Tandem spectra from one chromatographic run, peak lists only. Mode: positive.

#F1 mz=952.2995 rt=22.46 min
M/Z  I(rel)
903.1810  100
237.0242  20
902.2473  13
681.1043  9
607.0833  5

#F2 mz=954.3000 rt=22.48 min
M/Z  I(rel)
237.0794  100
238.0799  24
239.0759  18
223.0636  6
311.0980  5
163.0605  4

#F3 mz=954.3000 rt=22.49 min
M/Z  I(rel)
905.2300  100
904.5396  28
237.0879  16
683.1796  7
238.1245  5

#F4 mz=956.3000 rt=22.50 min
M/Z  I(rel)
237.0795  100
239.0760  50
238.0800  42
240.0769  8
223.0638  5
163.0606  5
311.0980  4

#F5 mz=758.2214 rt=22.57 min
M/Z  I(rel)
281.0512  100
341.0177  73
299.0616  70
149.0448  65
415.0369  54
359.0286  53
221.0844  51
355.0700  44
225.0429  30
147.0656  20
344.9767  17
239.0951  15
429.0883  15
285.0097  14
326.9657  14
207.0323  11
167.0554  8
266.9989  8
475.0030  8
184.0733  6
400.9844  6
223.0638  5

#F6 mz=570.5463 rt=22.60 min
M/Z  I(rel)
272.2590  100
299.2256  46
225.1374  46
254.2910  25
328.2918  19
135.0559  11
496.5007  10
271.3295  10
149.1154  8
137.0371  7
123.0190  6
120.9883  6
207.2026  5
151.0734  4

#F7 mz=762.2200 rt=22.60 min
M/Z  I(rel)
638.5939  100
283.0954  28
184.1618  24
507.0925  24
505.1322  21
281.0593  19
506.1610  17
282.0692  17
431.1042  15
433.1317  9
432.0851  9
504.3561  8
284.1890  8
301.0911  7
343.0322  5
285.0961  5
430.1876  5
357.1964  4

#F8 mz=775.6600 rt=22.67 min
M/Z  I(rel)
183.9814  100
184.9840  28
757.6036  15
185.9555  11

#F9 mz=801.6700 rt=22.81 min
M/Z  I(rel)
183.9938  100
184.9946  18
783.6329  13
782.5645  8
185.9664  4

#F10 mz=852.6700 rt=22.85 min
M/Z  I(rel)
183.9764  100
185.0254  20
793.5576  19
792.5908  7
185.9966  7

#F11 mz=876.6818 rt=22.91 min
M/Z  I(rel)
183.9857  100
816.5517  33
817.5522  21
693.6122  8
859.5717  5
815.5019  5

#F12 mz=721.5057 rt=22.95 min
M/Z  I(rel)
184.0726  100
653.3237  52
605.3690  49
620.9159  39
563.8748  38
135.9891  38
109.0668  35
98.0156  35
388.1980  33
116.8573  32
701.5131  30
99.0670  30
234.1405  27

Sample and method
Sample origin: Homo sapiens
Acquired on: LTQ Velos ETD
Study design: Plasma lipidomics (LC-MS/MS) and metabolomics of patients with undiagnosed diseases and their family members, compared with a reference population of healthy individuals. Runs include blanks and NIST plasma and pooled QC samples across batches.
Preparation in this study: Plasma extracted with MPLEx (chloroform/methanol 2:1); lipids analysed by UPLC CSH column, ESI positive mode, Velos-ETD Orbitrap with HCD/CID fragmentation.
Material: blood plasma
Clinical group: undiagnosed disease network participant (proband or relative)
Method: LC-MS/MS lipidomics, positive mode
Data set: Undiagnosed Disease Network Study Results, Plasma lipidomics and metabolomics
